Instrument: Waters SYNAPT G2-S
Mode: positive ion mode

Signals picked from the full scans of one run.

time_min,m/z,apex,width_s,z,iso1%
9.10,226.1801,2.3e3,21,-,-
9.10,169.1337,1.9e3,25,-,-
9.10,265.1112,1.8e3,17,-,-
9.10,284.0648,1.7e3,22,-,-
9.10,341.0173,1.6e3,25,-,-
9.10,444.2557,1.6e3,17,-,-
9.10,348.0693,1.4e3,30,-,-
9.10,429.0866,1.3e3,21,-,-
9.10,224.1280,1.3e3,21,-,-
9.10,240.2687,1.2e3,34,-,-
9.10,527.2453,9.3e2,30,-,-
9.18,195.9940,3.9e3,17,-,-
9.18,246.9326,3.7e3,21,-,-
9.18,156.0423,2.1e3,54,-,-
9.18,207.0225,1.8e3,17,-,-
9.18,361.3649,1.5e3,114,-,-
9.18,277.1035,1.2e3,17,-,-
9.18,326.3774,1.0e3,21,-,-
9.24,328.0279,8.1e3,16,-,-
9.24,381.2505,4.0e3,29,-,-
9.24,203.9316,2.6e3,12,-,-
9.24,365.1563,1.6e3,30,-,-
9.24,701.4075,1.6e3,21,-,-
9.24,409.2816,1.6e3,26,-,-
9.24,514.5326,1.4e3,30,-,-
9.24,321.1304,1.3e3,26,-,-
9.33,779.1486,3.7e3,25,1,70
9.33,548.1488,3.4e3,16,-,-
9.33,409.1823,1.2e3,21,-,-
9.39,280.0092,5.5e3,30,-,-
9.39,160.8806,2.9e3,25,-,-
9.45,163.9780,6.7e3,12,-,-
9.45,168.0327,6.5e3,12,-,-
9.45,234.0425,5.2e3,29,-,-
9.45,407.2037,3.8e3,34,-,-
9.45,288.0739,3.6e3,17,-,-
9.53,529.8453,7.6e3,17,-,-
9.53,667.7598,7.4e3,22,-,-
9.53,846.6017,5.9e3,30,-,-
9.53,765.7345,5.3e3,22,-,-
9.53,310.0194,5.1e3,12,-,-
9.53,845.6076,4.5e3,22,-,-
9.53,189.9071,3.7e3,22,-,-
9.53,531.8439,3.6e3,17,-,-
9.53,569.7876,3.2e3,22,-,-
9.53,571.7802,3.1e3,22,-,-
9.53,804.5914,2.7e3,33,-,-
9.53,222.8228,2.7e3,30,-,-
9.53,511.7490,1.9e3,22,-,-
9.53,797.6119,1.9e3,22,-,-
9.53,224.8210,1.5e3,30,-,-
9.59,249.0034,3.8e3,21,-,-
9.59,710.6890,2.7e3,22,-,-
9.67,775.6527,5.2e3,26,-,-
9.67,250.9119,4.7e3,17,-,-
9.67,722.7334,4.1e3,22,-,-
9.67,351.0678,3.7e3,21,-,-
9.67,696.7872,2.8e3,25,-,-
9.74,762.6594,8.0e3,26,-,-
9.74,414.7615,8.0e3,33,-,-
9.74,722.7224,7.0e3,29,-,-
9.74,512.7378,6.8e3,30,-,-
9.74,388.8593,6.8e3,22,-,-
9.74,626.7473,6.7e3,22,-,-
9.74,746.6268,6.4e3,30,1,58
9.74,192.9065,6.2e3,22,-,-
9.74,488.8361,6.2e3,22,-,-
9.74,764.6588,5.7e3,26,-,-
9.74,844.6047,5.1e3,30,-,-
9.74,292.8812,4.8e3,22,-,-
9.74,650.6484,4.3e3,30,-,-
9.74,664.6816,4.1e3,30,-,-
9.74,430.7925,4.1e3,30,-,-
9.74,724.7226,4.0e3,22,-,-
9.74,826.6362,3.1e3,26,-,-
9.74,612.7134,2.7e3,22,-,-
9.74,376.8251,2.5e3,22,-,-
9.74,750.6233,2.0e3,26,-,-
9.74,766.6567,1.9e3,26,-,-
9.74,796.6136,1.5e3,26,-,-
9.74,374.7502,1.3e3,33,-,-
9.82,372.7505,7.6e3,16,-,-
9.82,140.9950,7.0e3,16,-,-
9.82,592.6075,6.7e3,21,-,-
9.82,648.6510,6.4e3,30,-,-
9.82,508.6648,6.3e3,21,-,-
9.82,591.6097,6.1e3,21,-,-
9.82,568.7044,5.3e3,30,-,-
9.82,552.6730,5.3e3,37,-,-
9.82,606.6403,5.0e3,37,-,-
9.82,470.7279,4.7e3,37,-,-
9.82,704.6159,4.6e3,30,-,-
9.82,510.6627,4.1e3,21,-,-
9.82,788.5631,3.9e3,30,-,-
9.82,706.6143,3.8e3,26,-,-
9.82,690.5845,3.6e3,33,-,-
9.82,608.6395,3.6e3,33,-,-
9.82,688.5866,3.5e3,37,-,-
9.82,802.5955,3.0e3,26,-,-
9.82,828.4910,2.4e3,21,-,-
9.82,318.7830,1.5e3,30,-,-
9.88,243.9173,3.6e3,29,-,-
9.88,160.9014,1.6e3,54,-,-
9.94,316.1746,7.8e3,17,-,-
9.94,320.0737,5.8e3,16,-,-
9.94,189.1230,4.1e3,12,-,-
9.94,290.0633,2.6e3,38,-,-
9.94,170.0925,2.6e3,50,-,-
9.94,705.1285,2.1e3,21,-,-
9.94,264.1078,1.9e3,26,-,-
9.94,365.1559,1.6e3,29,-,-
9.94,334.3374,1.2e3,17,-,-
9.94,796.3997,8.8e2,17,-,-
10.02,369.2485,5.1e3,33,-,-
10.02,241.1539,2.2e3,33,-,-
10.02,780.1465,1.7e3,21,-,-
10.02,474.7519,1.6e3,17,-,-
10.02,395.1667,1.2e3,17,-,-
10.08,754.7791,5.7e3,21,2,79
10.08,262.1280,4.4e3,14,-,-
10.08,524.0544,4.3e3,29,-,-
10.08,307.0426,3.1e3,21,-,-
10.08,100.0762,2.5e3,38,-,-
10.08,620.2213,2.0e3,26,-,-
10.08,534.2934,1.8e3,38,-,-
10.08,514.5333,1.5e3,66,-,-
10.08,321.1308,1.3e3,29,-,-
10.08,156.0423,1.3e3,21,-,-
10.08,409.2813,1.2e3,21,-,-
10.08,326.3767,1.1e3,17,-,-
10.16,842.3729,1.4e3,21,-,-
10.16,341.0167,1.2e3,55,-,-
10.16,497.2368,1.2e3,21,-,-
10.22,585.1391,5.6e3,14,-,-
10.22,216.1223,2.7e3,38,-,-
10.22,230.0964,2.6e3,43,-,-
10.22,527.2456,2.3e3,50,-,-
10.22,736.2990,2.1e3,29,-,-
10.22,186.1051,2.0e3,26,-,-
10.31,304.1979,7.9e3,16,-,-
10.31,279.6854,6.0e3,50,-,-
10.31,234.0969,5.8e3,43,-,-
10.31,124.0872,4.4e3,38,-,-
10.31,186.1060,3.0e3,33,-,-
10.31,308.2173,2.4e3,33,-,-
10.31,266.1214,1.8e3,17,-,-
10.31,817.3373,1.7e3,21,-,-
10.31,357.2477,1.6e3,30,-,-
10.37,246.0974,4.9e3,21,-,-
10.37,265.1115,4.2e3,25,-,-
10.37,211.0708,3.3e3,25,-,-
10.37,246.1805,3.3e3,33,-,-
10.37,175.1192,3.1e3,42,-,-
10.37,171.1492,2.9e3,50,-,-
10.37,236.0581,2.6e3,16,-,-
10.37,122.0718,2.5e3,38,-,-
10.37,188.1758,2.5e3,50,-,-
10.37,530.2748,1.7e3,21,-,-
10.37,171.0771,1.7e3,54,-,-
10.37,144.0480,1.6e3,38,-,-
10.43,238.0715,7.1e3,12,-,-
10.43,256.0814,6.8e3,17,-,-
10.43,331.1102,4.7e3,17,-,-
10.43,272.1238,4.3e3,12,-,-
10.43,170.0818,2.8e3,33,-,-
10.43,157.0609,2.7e3,17,-,-
10.51,329.0740,6.8e3,17,-,-
10.51,511.2967,6.5e3,26,2,57
10.51,213.1233,4.9e3,38,-,-
10.51,255.0963,4.9e3,17,-,-
10.51,148.0606,3.7e3,17,-,-
10.51,371.2389,3.6e3,21,-,-
10.51,356.0856,3.5e3,21,-,-
10.51,482.3074,2.7e3,26,-,-
10.51,484.2755,2.6e3,25,-,-
10.51,825.0393,2.3e3,21,-,-
10.51,268.0514,2.2e3,43,-,-
10.51,355.0686,2.2e3,76,-,-
10.51,259.0914,2.1e3,30,-,-
10.51,797.3802,2.0e3,25,-,-
10.57,180.0875,5.4e3,12,-,-
10.57,429.2439,2.5e3,17,-,-
10.57,503.3171,2.5e3,33,-,-
10.57,116.0709,2.0e3,59,-,-
10.57,300.1184,1.9e3,35,-,-
10.57,243.1340,1.7e3,43,-,-
10.57,281.0507,1.6e3,71,-,-
10.57,828.4005,1.2e3,33,-,-
10.66,245.1131,7.8e3,12,-,-
10.66,684.2008,7.2e3,63,-,-
10.66,759.2193,7.0e3,38,-,-
10.66,434.1157,6.6e3,12,-,-
10.66,832.2367,6.3e3,35,1,84
10.66,760.2177,5.7e3,35,1,55
10.66,144.1023,5.6e3,37,-,-
10.66,686.1996,3.6e3,63,1,57
10.66,208.1696,2.8e3,38,-,-
10.66,184.0912,1.5e3,21,-,-
10.72,395.0572,4.5e3,25,-,-
10.72,140.0709,2.2e3,25,-,-
10.80,578.3022,5.8e3,17,-,-
10.80,276.1184,3.1e3,25,-,-
10.92,405.0072,6.5e3,56,-,-
10.92,180.0868,6.0e3,16,-,-
10.92,238.0706,5.1e3,12,-,-
10.92,102.0555,4.2e3,64,-,-
10.92,240.2319,4.0e3,51,-,-
10.92,109.0289,3.7e3,12,-,-
10.92,817.4320,2.2e3,30,-,-
10.92,367.1959,2.1e3,12,-,-
11.01,310.1754,5.7e3,12,-,-
11.01,629.8215,5.5e3,17,2,65
11.01,234.0972,4.6e3,21,-,-
11.01,321.0574,3.3e3,30,-,-
11.01,297.1435,1.9e3,33,-,-
11.15,245.0629,6.7e3,17,-,-
11.21,774.3472,5.4e3,16,2,117
11.21,763.3528,3.6e3,26,-,-
11.21,652.3063,2.6e3,21,-,-
11.21,178.0588,2.4e3,30,-,-
11.30,353.0921,7.0e3,21,-,-
11.36,365.2760,1.6e3,25,-,-
11.42,200.0405,4.9e3,26,-,-
11.42,752.3691,2.0e3,30,-,-
11.42,526.1733,1.7e3,21,-,-
11.42,217.1044,1.5e3,33,-,-
11.50,253.0075,6.5e3,30,-,-
11.50,226.0686,4.6e3,14,-,-
11.50,750.3636,1.5e3,21,-,-
11.56,845.4007,1.6e3,26,-,-
11.65,260.0525,5.7e3,22,-,-
11.65,759.2189,5.5e3,30,-,-
11.65,208.1693,2.5e3,116,-,-
11.71,301.1511,7.9e3,17,-,-
11.71,242.6415,7.8e3,21,-,-
11.71,156.0768,3.9e3,64,-,-
11.71,300.2024,3.4e3,60,-,-
11.71,741.3476,2.3e3,26,-,-
11.79,833.2314,4.3e3,30,-,-
11.79,834.2322,3.8e3,47,-,-
11.79,190.0974,3.6e3,51,-,-
11.79,264.0891,3.2e3,35,-,-
11.79,809.3775,2.2e3,35,-,-
11.85,471.1808,7.0e3,21,-,-
11.85,168.0657,6.5e3,25,-,-
11.85,255.1337,5.3e3,35,-,-
11.85,453.1700,4.3e3,42,-,-
11.85,297.1439,4.0e3,51,-,-
11.85,102.0553,3.9e3,25,-,-
11.85,784.3598,3.1e3,21,-,-
11.85,238.1181,2.9e3,56,-,-
11.85,807.3883,2.4e3,39,-,-
11.85,232.1176,2.3e3,25,-,-
11.92,291.1178,7.2e3,42,-,-
11.92,208.0601,6.5e3,42,-,-
11.92,163.0600,6.0e3,16,-,-
11.92,216.0866,5.7e3,26,-,-
11.92,262.1286,4.6e3,21,-,-
11.92,234.0969,4.6e3,21,-,-
11.92,309.1282,4.2e3,37,-,-
11.92,276.1433,3.5e3,25,-,-
11.92,238.0706,2.8e3,43,-,-
11.92,796.3899,2.4e3,30,-,-
12.00,825.4012,8.1e3,25,-,-
12.00,225.0865,8.0e3,39,-,-
12.00,812.4137,7.9e3,26,-,-
12.00,158.9509,7.6e3,21,-,-
12.00,317.1921,4.7e3,34,-,-
12.00,240.2316,4.5e3,56,-,-
12.00,801.3901,3.3e3,30,-,-
12.00,333.0851,3.1e3,37,-,-
12.00,186.1058,2.6e3,51,-,-
12.00,830.4021,2.5e3,42,-,-
12.00,797.3994,2.0e3,26,-,-
12.00,268.2631,1.8e3,39,-,-
12.00,775.3743,1.7e3,35,-,-
12.06,824.3968,3.2e3,37,-,-
12.06,230.0957,3.2e3,64,-,-
12.06,810.0467,1.7e3,42,-,-
12.06,833.4307,1.4e3,35,-,-
12.15,760.2166,5.5e3,116,1,48
12.15,206.1517,5.1e3,55,-,-
12.15,404.2147,3.9e3,34,-,-
12.15,835.2332,3.2e3,106,-,-
12.15,792.3916,2.1e3,21,-,-
12.21,685.1762,7.5e3,17,-,-
12.21,846.4053,5.5e3,12,-,-
12.21,805.3851,3.0e3,56,-,-
12.29,584.1568,6.3e3,21,-,-
12.29,635.7686,6.0e3,26,2,96
12.29,671.1844,5.2e3,17,-,-
12.29,710.0702,5.0e3,21,-,-
12.29,709.9295,4.6e3,72,-,-
12.29,116.0708,3.5e3,43,-,-
12.29,829.4140,2.3e3,69,-,-
12.35,832.2352,6.0e3,65,-,-
12.35,685.1994,5.6e3,146,1,66
12.35,374.2137,3.0e3,21,-,-
12.35,831.4160,2.3e3,21,-,-
12.35,774.3866,2.3e3,60,-,-
12.42,798.1930,5.4e3,26,-,-
12.42,129.1025,4.0e3,46,-,-
12.42,386.2146,3.5e3,30,-,-
12.42,318.1290,2.4e3,30,-,-
12.42,830.3895,1.8e3,46,-,-
12.50,246.1810,2.9e3,18,-,-
12.56,273.1436,5.6e3,30,-,-
12.56,710.3631,3.9e3,47,-,-
12.56,709.7875,3.5e3,74,-,-
12.65,102.0551,7.1e3,12,-,-
12.65,827.9181,4.2e3,99,3,146
12.65,244.1649,2.5e3,39,-,-
12.65,251.1134,2.0e3,18,-,-
12.71,710.0747,4.0e3,52,-,-
12.71,601.3313,3.8e3,34,-,-
12.71,848.4121,2.0e3,26,-,-
12.79,147.1130,5.7e3,21,-,-
12.79,828.4204,5.4e3,55,-,-
12.79,692.3702,2.5e3,42,-,-
12.79,844.5742,1.8e3,21,-,-
12.85,832.4154,3.6e3,60,-,-
12.92,771.2578,7.0e3,17,-,-
12.92,710.2179,3.6e3,39,-,-
12.92,709.9373,3.2e3,26,-,-
12.92,802.3879,3.1e3,35,-,-
12.92,810.1146,2.4e3,42,-,-
12.92,797.3965,1.9e3,34,-,-
13.00,198.0887,6.6e3,12,-,-
13.00,812.5479,3.6e3,21,-,-
13.00,809.4070,2.8e3,44,-,-
13.06,810.0426,4.8e3,42,-,-
13.14,834.2345,4.1e3,56,-,-
13.14,794.3956,3.0e3,21,-,-
13.21,832.2401,4.7e3,60,-,-
13.21,835.4032,3.8e3,46,-,-
13.21,357.1209,3.7e3,16,-,-
13.21,793.3976,3.3e3,30,-,-
13.21,263.1590,2.2e3,17,-,-
13.29,794.4136,4.3e3,42,-,-
13.29,845.4153,3.3e3,64,-,-
13.29,807.4051,2.9e3,30,-,-
13.35,823.3987,2.8e3,47,1,82
13.41,849.4080,3.6e3,86,-,-
13.41,831.4100,3.3e3,37,-,-
13.41,841.4680,3.0e3,30,-,-
13.41,846.1761,2.9e3,26,-,-
13.41,793.7108,2.7e3,26,-,-
13.50,841.6528,3.9e3,21,-,-
13.50,849.2472,3.5e3,56,-,-
13.56,803.2298,4.6e3,39,-,-
13.64,832.4015,5.7e3,39,1,59
13.64,797.3756,4.1e3,47,-,-
13.64,821.6236,3.0e3,34,-,-
13.64,844.1566,2.7e3,39,-,-
13.70,730.2302,7.7e3,39,-,-
13.70,806.3918,5.4e3,42,-,-
13.70,848.9968,4.4e3,25,-,-
13.70,848.4103,4.2e3,42,-,-
13.70,832.1444,3.8e3,42,2,86
13.70,804.3901,3.5e3,35,-,-
13.70,841.0068,3.4e3,30,3,110
13.70,842.9015,3.4e3,60,-,-
13.70,817.0905,3.2e3,26,-,-
13.79,847.6540,7.2e3,39,-,-
13.79,801.9069,6.8e3,35,-,-
13.79,770.5473,6.7e3,35,-,-
13.79,792.0748,5.7e3,26,3,84
13.79,843.1014,5.4e3,39,-,-
13.79,807.1930,5.4e3,34,-,-
13.79,847.3545,5.3e3,35,-,-
13.79,847.8013,5.1e3,39,-,-
13.79,803.8111,5.1e3,60,-,-
13.79,802.8144,4.9e3,34,3,84
13.79,843.6933,4.8e3,25,-,-
13.79,836.2006,4.7e3,44,-,-
13.79,756.1301,4.6e3,47,-,-
13.79,841.9384,4.3e3,30,-,-
13.79,849.5554,4.2e3,39,-,-
13.79,679.0633,4.1e3,30,-,-
13.79,843.0550,4.0e3,30,-,-
13.79,798.7657,4.0e3,25,-,-
13.79,843.4518,3.8e3,34,-,-
13.79,825.0125,3.4e3,30,-,-
13.79,770.4022,2.9e3,34,-,-
13.85,785.5930,7.6e3,21,-,-
13.85,806.0002,6.3e3,30,-,-
13.85,806.1997,5.5e3,47,-,-
13.85,832.8990,5.0e3,63,-,-
13.85,801.3871,4.9e3,81,-,-
13.85,841.4151,4.5e3,46,-,-
13.85,805.8002,3.9e3,30,-,-
13.91,786.1911,6.6e3,47,-,-
13.91,840.4462,5.6e3,39,-,-
13.91,763.5430,5.6e3,35,-,-
13.91,832.6575,5.5e3,21,-,-
13.91,841.2042,5.4e3,30,-,-
13.91,799.9069,4.8e3,35,-,-
13.91,679.2054,4.3e3,30,-,-
13.91,791.9096,4.0e3,35,3,149
13.91,765.0858,3.2e3,30,-,-
